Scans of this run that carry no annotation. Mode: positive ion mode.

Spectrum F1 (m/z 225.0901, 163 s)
83.094 ... 42; 117.065 ... 38; 128.056 ... 42; 142.074 ... 50; 152.050 ... 88; 153.044 ... 33; 170.065 ... 35; 179.064 ... 999; 180.066 ... 165; 181.080 ... 42; 197.072 ... 38; 207.058 ... 144; 208.063 ... 88

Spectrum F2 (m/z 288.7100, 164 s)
70.069 ... 75; 80.055 ... 16; 81.050 ... 28; 83.065 ... 64; 84.071 ... 28; 86.096 ... 16; 93.050 ... 25; 95.066 ... 67; 106.067 ... 18; 110.076 ... 999; 111.077 ... 43; 116.074 ... 135; 117.074 ... 19; 120.066 ... 23; 123.054 ... 19; 151.126 ... 27; 155.095 ... 22; 166.052 ... 16; 178.138 ... 415; 179.140 ... 74; 183.158 ... 30; 206.130 ... 91; 223.160 ... 528; 224.163 ... 85; 233.143 ... 37; 234.137 ... 19; 251.153 ... 63; 252.154 ... 25

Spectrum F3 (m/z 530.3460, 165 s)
120.087 ... 94; 127.093 ... 206; 144.079 ... 19; 155.085 ... 300; 183.155 ... 26; 184.155 ... 39; 217.137 ... 201; 218.141 ... 33; 229.159 ... 999; 230.160 ... 44; 245.130 ... 95; 246.139 ... 23; 268.188 ... 21; 270.149 ... 43; 284.145 ... 91; 286.177 ... 168; 295.111 ... 23; 302.152 ... 35; 337.233 ... 47; 338.221 ... 24; 357.047 ... 19; 367.163 ... 37; 376.239 ... 39; 383.237 ... 138; 384.237 ... 49; 385.124 ... 22; 393.211 ... 40; 399.199 ... 29

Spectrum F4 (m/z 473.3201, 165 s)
70.069 ... 69; 112.112 ... 30; 183.151 ... 78; 185.169 ... 48; 187.109 ... 39; 190.146 ... 42; 201.127 ... 31; 202.995 ... 35; 203.131 ... 34; 217.138 ... 376; 218.134 ... 89; 229.158 ... 999; 229.944 ... 35; 230.164 ... 112; 245.131 ... 39; 246.129 ... 39; 247.057 ... 73; 248.063 ... 38; 272.143 ... 35; 289.173 ... 33; 295.078 ... 40; 295.714 ... 42; 325.256 ... 31; 331.041 ... 38; 344.134 ... 42; 360.198 ... 31; 377.252 ... 66; 428.367 ... 56

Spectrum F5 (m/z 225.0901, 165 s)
101.959 ... 34; 128.049 ... 62; 130.047 ... 53; 152.060 ... 83; 170.062 ... 71; 171.064 ... 67; 176.029 ... 34; 179.063 ... 999; 180.066 ... 161; 181.075 ... 27; 197.068 ... 54; 207.061 ... 268; 208.061 ... 83

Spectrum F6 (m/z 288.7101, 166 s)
70.070 ... 76; 83.065 ... 50; 86.013 ... 22; 86.098 ... 50; 95.063 ... 107; 96.058 ... 18; 110.076 ... 999; 111.078 ... 55; 116.075 ... 156; 117.079 ... 23; 121.050 ... 30; 122.075 ... 34; 125.109 ... 25; 135.087 ... 18; 138.067 ... 28; 161.106 ... 24; 178.137 ... 557; 179.146 ... 67; 181.119 ... 42; 193.135 ... 45; 194.148 ... 18; 206.137 ... 48; 220.144 ... 19; 223.160 ... 590; 224.165 ... 93; 233.145 ... 34; 234.128 ... 28; 251.155 ... 170

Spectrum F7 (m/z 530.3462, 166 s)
70.068 ... 24; 120.087 ... 46; 127.090 ... 157; 155.086 ... 372; 183.157 ... 23; 201.129 ... 13; 217.137 ... 48; 229.160 ... 999; 230.163 ... 92; 231.170 ... 17; 245.132 ... 52; 256.150 ... 18; 263.175 ... 11; 270.163 ... 20; 274.159 ... 20; 284.148 ... 58; 286.181 ... 92; 302.154 ... 93; 303.158 ... 17; 323.133 ... 12; 337.212 ... 15; 366.236 ... 15; 376.229 ... 19; 383.231 ... 51; 384.234 ... 15; 393.218 ... 18; 412.165 ... 12; 484.292 ... 12

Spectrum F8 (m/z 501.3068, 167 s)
130.069 ... 68; 136.082 ... 225; 155.088 ... 392; 183.091 ... 64; 183.150 ... 269; 204.146 ... 107; 213.091 ... 482; 217.139 ... 183; 229.105 ... 68; 230.117 ... 999; 231.125 ... 102; 233.134 ... 229; 240.174 ... 185; 245.133 ... 205; 252.138 ... 136; 257.098 ... 96; 261.126 ... 181; 269.162 ... 97; 301.194 ... 126; 337.228 ... 398; 338.224 ... 68; 365.217 ... 93; 366.226 ... 89; 387.201 ... 103; 391.193 ... 65; 399.210 ... 180; 408.201 ... 132; 476.255 ... 64

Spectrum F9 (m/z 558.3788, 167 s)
70.066 ... 66; 98.059 ... 45; 120.091 ... 28; 126.073 ... 38; 156.087 ... 32; 167.118 ... 83; 169.134 ... 38; 171.154 ... 61; 195.118 ... 156; 199.152 ... 38; 225.128 ... 37; 230.109 ... 39; 245.111 ... 33; 252.138 ... 34; 263.144 ... 732; 264.142 ... 77; 279.138 ... 36; 314.178 ... 26; 329.159 ... 38; 335.136 ... 37; 342.198 ... 27; 360.197 ... 999; 361.202 ... 257; 364.177 ... 29; 365.224 ... 26; 379.156 ... 28; 461.724 ... 29; 511.599 ... 31

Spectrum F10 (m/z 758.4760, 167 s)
147.087 ... 25; 169.102 ... 31; 199.112 ... 135; 217.137 ... 221; 218.143 ... 40; 227.109 ... 203; 228.108 ... 22; 229.120 ... 80; 245.133 ... 173; 247.133 ... 40; 268.170 ... 105; 273.166 ... 43; 298.167 ... 22; 317.180 ... 22; 344.070 ... 25; 344.187 ... 999; 345.186 ... 180; 346.191 ... 23; 385.235 ... 22; 387.239 ... 101; 415.233 ... 25; 472.223 ... 31; 491.255 ... 69; 512.298 ... 24; 588.305 ... 196; 589.304 ... 30; 590.309 ... 31; 659.367 ... 26

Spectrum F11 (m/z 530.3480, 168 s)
70.069 ... 22; 120.085 ... 39; 127.092 ... 188; 155.087 ... 311; 156.086 ... 11; 183.152 ... 35; 217.137 ... 34; 229.161 ... 999; 230.164 ... 55; 245.131 ... 11; 274.161 ... 23; 284.145 ... 42; 302.156 ... 50; 371.213 ... 14; 376.230 ... 16

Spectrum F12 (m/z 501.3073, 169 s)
70.066 ... 216; 133.067 ... 131; 136.084 ... 321; 155.086 ... 537; 183.155 ... 298; 184.157 ... 100; 204.144 ... 175; 211.149 ... 98; 213.086 ... 516; 217.138 ... 316; 230.116 ... 847; 231.121 ... 159; 233.135 ... 403; 234.135 ... 95; 241.175 ... 103; 245.136 ... 182; 252.132 ... 229; 261.136 ... 352; 301.194 ... 198; 302.172 ... 116; 329.192 ... 108; 337.228 ... 999; 365.226 ... 252; 384.987 ... 131; 399.205 ... 257; 408.196 ... 154; 476.266 ... 108; 484.296 ... 100

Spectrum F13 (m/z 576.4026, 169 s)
110.081 ... 106; 116.081 ... 119; 155.093 ... 75; 163.108 ... 62; 178.142 ... 200; 183.156 ... 194; 195.118 ... 75; 211.153 ... 352; 213.127 ... 65; 217.128 ... 67; 218.049 ... 65; 223.163 ... 999; 227.112 ... 119; 229.160 ... 227; 240.166 ... 71; 251.157 ... 270; 252.161 ... 92; 300.137 ... 67; 324.165 ... 67; 326.215 ... 241; 356.253 ... 67; 360.194 ... 92; 439.303 ... 87; 440.203 ... 100; 447.697 ... 71; 461.279 ... 100; 522.221 ... 79; 574.255 ... 150

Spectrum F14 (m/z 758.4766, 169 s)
143.117 ... 58; 172.136 ... 43; 199.114 ... 151; 217.142 ... 229; 227.107 ... 201; 228.112 ... 43; 229.155 ... 78; 240.169 ... 43; 245.130 ... 201; 247.134 ... 135; 265.185 ... 45; 268.165 ... 145; 298.152 ... 57; 326.179 ... 85; 344.187 ... 999; 345.181 ... 163; 374.182 ... 43; 387.250 ... 63; 415.244 ... 128; 434.219 ... 60; 440.238 ... 55; 471.229 ... 85; 588.293 ... 115; 589.312 ... 123; 643.295 ... 45; 653.733 ... 45; 668.631 ... 47; 714.827 ... 60

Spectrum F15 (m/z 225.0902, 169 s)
112.044 ... 48; 143.056 ... 35; 145.061 ... 37; 147.071 ... 43; 152.055 ... 174; 153.044 ... 59; 154.043 ... 31; 170.064 ... 65; 171.084 ... 35; 178.057 ... 39; 178.968 ... 55; 179.065 ... 999; 179.920 ... 30; 180.069 ... 133; 181.076 ... 35; 197.072 ... 54; 207.060 ... 549; 211.807 ... 37

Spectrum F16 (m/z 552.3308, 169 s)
120.091 ... 93; 155.085 ... 153; 183.153 ... 322; 184.164 ... 116; 195.082 ... 90; 211.149 ... 315; 222.173 ... 116; 227.099 ... 113; 227.189 ... 96; 229.160 ... 700; 230.167 ... 106; 231.154 ... 83; 234.178 ... 106; 245.131 ... 109; 255.110 ... 103; 262.080 ... 126; 271.145 ... 96; 296.134 ... 129; 306.119 ... 93; 337.240 ... 163; 342.140 ... 129; 345.164 ... 119; 346.076 ... 100; 391.266 ... 100; 392.162 ... 96; 438.224 ... 123; 439.197 ... 999; 440.209 ... 202

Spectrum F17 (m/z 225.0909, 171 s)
130.040 ... 30; 152.050 ... 185; 153.052 ... 93; 169.080 ... 45; 171.069 ... 41; 179.064 ... 999; 180.061 ... 104; 181.080 ... 42; 182.162 ... 32; 196.107 ... 41; 197.071 ... 169; 207.062 ... 318; 207.929 ... 30; 208.057 ... 99

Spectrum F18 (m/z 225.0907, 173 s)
128.078 ... 62; 152.061 ... 108; 153.055 ... 96; 155.975 ... 99; 170.068 ... 57; 171.075 ... 57; 179.065 ... 999; 180.069 ... 438; 181.076 ... 78; 186.098 ... 76; 198.076 ... 71; 203.077 ... 55; 207.059 ... 541; 208.061 ... 78; 209.063 ... 57

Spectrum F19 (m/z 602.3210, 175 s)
154.031 ... 99; 169.113 ... 80; 185.064 ... 112; 187.108 ... 102; 197.153 ... 71; 209.098 ... 80; 217.137 ... 999; 229.160 ... 123; 245.137 ... 497; 254.113 ... 91; 257.099 ... 121; 258.107 ... 74; 260.102 ... 102; 263.144 ... 112; 264.137 ... 66; 277.195 ... 69; 330.218 ... 74; 337.239 ... 66; 340.133 ... 200; 341.066 ... 74; 357.216 ... 69; 360.197 ... 88; 365.211 ... 77; 389.150 ... 96; 442.801 ... 85; 454.278 ... 107; 466.846 ... 80; 585.160 ... 91

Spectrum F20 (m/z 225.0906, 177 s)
101.959 ... 59; 110.076 ... 63; 113.975 ... 87; 130.047 ... 82; 152.053 ... 301; 153.060 ... 54; 154.118 ... 68; 159.080 ... 56; 171.050 ... 71; 172.077 ... 143; 179.064 ... 999; 180.069 ... 367; 181.075 ... 287; 197.076 ... 160; 198.076 ... 59; 207.059 ... 517; 208.062 ... 40

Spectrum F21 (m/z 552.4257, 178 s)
86.096 ... 84; 98.068 ... 49; 126.059 ... 47; 183.156 ... 372; 184.155 ... 75; 200.117 ... 50; 204.141 ... 49; 204.205 ... 46; 211.147 ... 530; 215.169 ... 36; 228.122 ... 39; 229.158 ... 999; 230.166 ... 77; 232.047 ... 47; 240.176 ... 42; 286.147 ... 42; 306.214 ... 61; 324.228 ... 47; 325.228 ... 38; 326.219 ... 42; 338.083 ... 38; 341.220 ... 42; 342.233 ... 42; 343.249 ... 41; 415.238 ... 42; 421.295 ... 43; 439.306 ... 45; 472.940 ... 43

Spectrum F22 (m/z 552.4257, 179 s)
70.072 ... 34; 86.100 ... 55; 98.058 ... 35; 126.059 ... 27; 138.121 ... 29; 139.081 ... 36; 154.166 ... 30; 155.089 ... 35; 183.152 ... 399; 184.155 ... 52; 185.160 ... 34; 210.085 ... 37; 211.147 ... 644; 212.145 ... 77; 229.159 ... 999; 230.162 ... 147; 296.218 ... 36; 306.221 ... 73; 307.067 ... 30; 308.207 ... 44; 321.165 ... 28; 324.227 ... 98; 330.241 ... 35; 332.108 ... 28; 342.259 ... 47; 361.202 ... 33; 439.289 ... 68; 450.263 ... 33

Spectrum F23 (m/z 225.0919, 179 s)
152.050 ... 71; 153.051 ... 53; 159.071 ... 67; 161.055 ... 49; 170.068 ... 71; 171.058 ... 91; 179.065 ... 999; 180.068 ... 328; 181.072 ... 57; 183.084 ... 49; 197.072 ... 174; 207.061 ... 293; 208.062 ... 59; 211.212 ... 28; 214.067 ... 42

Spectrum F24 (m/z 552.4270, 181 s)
70.071 ... 44; 86.100 ... 55; 87.098 ... 29; 100.082 ... 26; 126.059 ... 23; 155.077 ... 23; 183.153 ... 251; 184.159 ... 28; 211.146 ... 465; 212.155 ... 39; 229.159 ... 999; 230.161 ... 122; 231.115 ... 24; 233.121 ... 27; 266.275 ... 25; 268.172 ... 26; 280.246 ... 28; 285.273 ... 29; 299.055 ... 24; 306.140 ... 27; 306.227 ... 64; 324.230 ... 81; 325.230 ... 36; 326.201 ... 30; 342.232 ... 62; 343.247 ... 34; 408.175 ... 23; 460.395 ... 37

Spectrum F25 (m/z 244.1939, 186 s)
130.069 ... 191; 148.038 ... 220; 154.078 ... 279; 159.073 ... 999; 160.072 ... 213; 172.079 ... 896; 184.068 ... 147; 185.085 ... 228; 186.070 ... 103; 213.051 ... 235; 231.095 ... 162

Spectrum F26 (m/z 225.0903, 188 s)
117.058 ... 55; 137.971 ... 51; 152.047 ... 65; 153.054 ... 59; 159.075 ... 46; 171.058 ... 41; 179.065 ... 999; 180.070 ... 116; 184.077 ... 29; 197.063 ... 45; 198.075 ... 54; 207.061 ... 274; 212.057 ... 32

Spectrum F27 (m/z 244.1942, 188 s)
158.068 ... 155; 159.073 ... 999; 168.079 ... 162; 172.081 ... 394; 184.076 ... 232; 185.075 ... 169; 210.094 ... 148; 212.104 ... 183

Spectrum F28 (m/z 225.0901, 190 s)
79.060 ... 45; 102.043 ... 41; 119.060 ... 29; 125.045 ... 33; 129.046 ... 50; 150.031 ... 40; 152.056 ... 94; 159.071 ... 71; 170.064 ... 46; 172.072 ... 55; 179.065 ... 999; 179.875 ... 22; 180.069 ... 131; 181.065 ... 35; 184.080 ... 50; 197.081 ... 74; 207.059 ... 329; 208.048 ... 33; 212.063 ... 25

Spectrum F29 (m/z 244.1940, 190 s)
97.989 ... 80; 120.084 ... 58; 130.069 ... 136; 132.083 ... 61; 133.059 ... 75; 145.060 ... 58; 158.062 ... 202; 159.072 ... 999; 160.076 ... 83; 168.079 ... 80; 170.068 ... 66; 172.083 ... 384; 173.084 ... 116; 184.086 ... 119; 185.082 ... 136; 186.094 ... 97; 242.156 ... 97

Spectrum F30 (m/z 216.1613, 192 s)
105.039 ... 46; 118.060 ... 38; 130.073 ... 36; 131.067 ... 57; 146.060 ... 59; 158.063 ... 145; 159.073 ... 999; 160.077 ... 268; 172.077 ... 52; 173.086 ... 59; 186.089 ... 55

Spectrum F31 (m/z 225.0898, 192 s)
101.959 ... 60; 119.958 ... 44; 128.056 ... 71; 130.047 ... 44; 136.046 ... 53; 150.031 ... 69; 153.056 ... 29; 154.055 ... 60; 168.178 ... 66; 170.068 ... 44; 178.031 ... 49; 179.064 ... 999; 180.069 ... 297; 198.092 ... 51; 207.063 ... 346; 208.062 ... 44; 209.070 ... 42

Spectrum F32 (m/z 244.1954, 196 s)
130.069 ... 105; 146.060 ... 90; 158.068 ... 143; 159.072 ... 999; 172.086 ... 240; 181.106 ... 98; 184.079 ... 372; 186.081 ... 113; 242.153 ... 173

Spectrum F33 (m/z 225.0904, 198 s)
101.022 ... 18; 117.072 ... 13; 120.049 ... 30; 125.045 ... 12; 152.054 ... 106; 153.050 ... 45; 154.071 ... 10; 158.068 ... 13; 159.072 ... 57; 170.062 ... 21; 171.061 ... 69; 178.057 ... 13; 179.065 ... 999; 179.958 ... 13; 180.067 ... 189; 181.075 ... 37; 184.082 ... 16; 185.091 ... 21; 197.074 ... 45; 198.081 ... 22; 199.091 ... 11; 207.060 ... 245; 208.062 ... 94; 212.058 ... 15

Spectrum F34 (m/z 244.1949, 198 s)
130.069 ... 202; 133.096 ... 144; 158.068 ... 189; 158.172 ... 183; 159.075 ... 940; 160.077 ... 170; 161.088 ... 144; 170.068 ... 150; 172.081 ... 999; 173.082 ... 202; 179.062 ... 137; 184.092 ... 320; 185.087 ... 163; 186.092 ... 229; 195.911 ... 150; 225.080 ... 176; 242.161 ... 496

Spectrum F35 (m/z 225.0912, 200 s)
102.036 ... 17; 128.055 ... 11; 129.053 ... 14; 152.053 ... 158; 153.050 ... 56; 154.054 ... 14; 170.064 ... 38; 171.060 ... 32; 179.065 ... 999; 180.066 ... 170; 181.072 ... 17; 197.076 ... 42; 198.077 ... 23; 207.060 ... 381; 208.061 ... 73

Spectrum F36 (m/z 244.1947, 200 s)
91.068 ... 57; 120.049 ... 97; 130.069 ... 117; 145.068 ... 91; 159.072 ... 999; 160.078 ... 66; 166.068 ... 57; 172.082 ... 225; 173.086 ... 43; 183.067 ... 120; 184.086 ... 60; 185.086 ... 143; 186.087 ... 106; 188.121 ... 54; 199.109 ... 60; 217.137 ... 60; 219.123 ... 74; 221.973 ... 91; 242.159 ... 148

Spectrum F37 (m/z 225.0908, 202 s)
102.038 ... 13; 128.054 ... 18; 129.048 ... 19; 130.046 ... 11; 152.053 ... 89; 153.048 ... 23; 154.045 ... 13; 170.066 ... 31; 171.058 ... 19; 178.053 ... 14; 179.064 ... 999; 180.066 ... 117; 181.076 ... 16; 197.076 ... 56; 207.059 ... 323; 208.063 ... 56; 209.067 ... 11

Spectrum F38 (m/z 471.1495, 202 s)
211.130 ... 69; 216.100 ... 82; 230.128 ... 58; 244.169 ... 164; 245.170 ... 55; 246.069 ... 71; 246.169 ... 71; 247.052 ... 999; 248.061 ... 198; 285.112 ... 87; 286.945 ... 55; 323.235 ... 55; 392.982 ... 50; 405.193 ... 50

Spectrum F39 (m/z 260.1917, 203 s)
136.083 ... 188; 146.062 ... 136; 147.074 ... 127; 148.070 ... 141; 158.060 ... 108; 159.069 ... 633; 162.068 ... 94; 163.064 ... 122; 172.081 ... 103; 175.064 ... 999; 175.936 ... 113; 176.063 ... 141; 186.063 ... 108; 188.073 ... 113; 189.071 ... 169; 198.129 ... 192; 242.155 ... 127; 258.184 ... 385

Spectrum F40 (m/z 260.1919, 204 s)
69.072 ... 129; 81.062 ... 153; 146.060 ... 129; 147.071 ... 226; 159.075 ... 387; 162.052 ... 93; 166.981 ... 77; 172.082 ... 342; 174.090 ... 81; 174.979 ... 64; 175.067 ... 999; 176.074 ... 338; 183.067 ... 89; 186.054 ... 93; 188.077 ... 222; 226.123 ... 89; 242.165 ... 145; 244.961 ... 97; 258.189 ... 286

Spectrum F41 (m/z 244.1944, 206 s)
120.084 ... 134; 131.082 ... 108; 158.060 ... 206; 159.073 ... 999; 160.074 ... 564; 172.081 ... 972; 173.085 ... 291; 174.062 ... 152; 184.078 ... 721; 185.086 ... 130; 186.089 ... 278; 210.103 ... 108; 212.106 ... 143; 242.171 ... 251

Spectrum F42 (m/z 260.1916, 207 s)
105.059 ... 50; 130.069 ... 55; 146.068 ... 136; 147.069 ... 73; 156.095 ... 53; 159.072 ... 123; 160.078 ... 75; 162.060 ... 151; 172.083 ... 103; 173.090 ... 73; 175.066 ... 999; 176.070 ... 55; 186.069 ... 88; 186.098 ... 58; 188.077 ... 234; 189.083 ... 48; 202.088 ... 83; 258.183 ... 136

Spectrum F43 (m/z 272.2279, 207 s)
102.101 ... 120; 132.047 ... 143; 153.999 ... 134; 159.071 ... 999; 172.083 ... 352; 173.078 ... 120; 174.098 ... 92; 184.079 ... 426; 185.084 ... 541; 186.106 ... 88; 187.099 ... 139; 198.085 ... 106; 202.100 ... 125; 214.123 ... 92; 224.124 ... 125; 256.180 ... 106; 268.110 ... 139; 270.186 ... 601

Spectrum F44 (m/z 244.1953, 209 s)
147.079 ... 78; 158.068 ... 86; 159.072 ... 999; 160.075 ... 107; 172.083 ... 374; 175.066 ... 78; 184.082 ... 103; 185.081 ... 55; 186.098 ... 67; 202.115 ... 42; 242.160 ... 107

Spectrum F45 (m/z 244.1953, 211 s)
120.050 ... 54; 145.060 ... 95; 147.079 ... 36; 158.063 ... 33; 159.072 ... 999; 160.079 ... 243; 161.079 ... 38; 172.083 ... 157; 173.085 ... 76; 184.079 ... 335; 185.084 ... 159; 186.098 ... 38; 242.152 ... 147

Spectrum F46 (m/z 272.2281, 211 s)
128.136 ... 73; 159.072 ... 999; 160.070 ... 53; 162.060 ... 50; 168.079 ... 88; 169.105 ... 55; 172.081 ... 319; 173.082 ... 153; 174.065 ... 53; 175.066 ... 158; 182.094 ... 88; 184.079 ... 460; 185.085 ... 342; 198.094 ... 55; 202.106 ... 50; 208.030 ... 63; 222.115 ... 83; 270.189 ... 556

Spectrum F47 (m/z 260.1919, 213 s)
117.051 ... 105; 118.074 ... 83; 133.052 ... 108; 144.087 ... 105; 146.062 ... 251; 147.072 ... 201; 156.031 ... 96; 156.868 ... 127; 159.068 ... 461; 160.078 ... 201; 162.068 ... 99; 172.002 ... 62; 172.084 ... 272; 174.056 ... 102; 175.066 ... 999; 176.072 ... 195; 186.083 ... 179; 188.075 ... 541; 189.075 ... 145; 198.103 ... 102; 200.099 ... 80; 201.002 ... 108; 216.115 ... 77; 224.153 ... 68; 242.166 ... 83; 258.187 ... 353

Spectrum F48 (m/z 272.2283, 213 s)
98.002 ... 97; 102.095 ... 63; 130.076 ... 69; 132.083 ... 94; 154.071 ... 81; 158.068 ... 63; 159.070 ... 999; 161.088 ... 63; 168.082 ... 112; 172.081 ... 516; 173.084 ... 163; 174.115 ... 63; 175.070 ... 78; 181.114 ... 91; 184.078 ... 881; 185.086 ... 302; 186.088 ... 365; 187.091 ... 72; 189.075 ... 97; 207.984 ... 69; 227.102 ... 97; 270.192 ... 999

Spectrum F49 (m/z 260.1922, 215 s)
107.048 ... 65; 116.056 ... 55; 130.069 ... 77; 133.057 ... 55; 133.965 ... 61; 144.056 ... 44; 146.068 ... 138; 147.070 ... 235; 148.075 ... 92; 158.063 ... 55; 159.071 ... 138; 160.074 ... 46; 162.055 ... 54; 172.080 ... 67; 175.066 ... 999; 176.069 ... 80; 177.080 ... 50; 184.073 ... 33; 186.090 ... 88; 188.074 ... 109; 189.085 ... 88; 216.105 ... 55; 242.165 ... 42; 251.943 ... 88; 258.181 ... 270

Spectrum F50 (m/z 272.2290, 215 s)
116.115 ... 68; 130.069 ... 90; 159.072 ... 999; 160.074 ... 151; 162.052 ... 63; 169.100 ... 55; 172.082 ... 459; 173.084 ... 73; 175.068 ... 178; 183.067 ... 128; 184.081 ... 537; 185.086 ... 266; 186.098 ... 65; 188.081 ... 60; 198.098 ... 40; 200.948 ... 75; 269.071 ... 78; 270.188 ... 713

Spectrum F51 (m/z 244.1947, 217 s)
79.054 ... 25; 92.069 ... 20; 125.073 ... 19; 129.075 ... 19; 131.082 ... 22; 141.066 ... 17; 143.995 ... 28; 146.060 ... 45; 158.065 ... 27; 158.830 ... 27; 159.072 ... 999; 160.079 ... 99; 167.089 ... 24; 168.086 ... 70; 172.083 ... 207; 173.083 ... 57; 174.098 ... 15; 175.092 ... 16; 184.077 ... 137; 185.085 ... 69; 186.091 ... 45; 198.094 ... 27; 199.100 ... 19; 225.156 ... 17; 242.163 ... 106

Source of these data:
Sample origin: Pseudomonas aeruginosa
Mass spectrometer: microTOF LC
Study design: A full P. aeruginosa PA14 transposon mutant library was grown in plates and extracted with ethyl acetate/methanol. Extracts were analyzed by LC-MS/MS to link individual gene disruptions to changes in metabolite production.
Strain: PA14
Extract: ethyl acetate/methanol
Genotype: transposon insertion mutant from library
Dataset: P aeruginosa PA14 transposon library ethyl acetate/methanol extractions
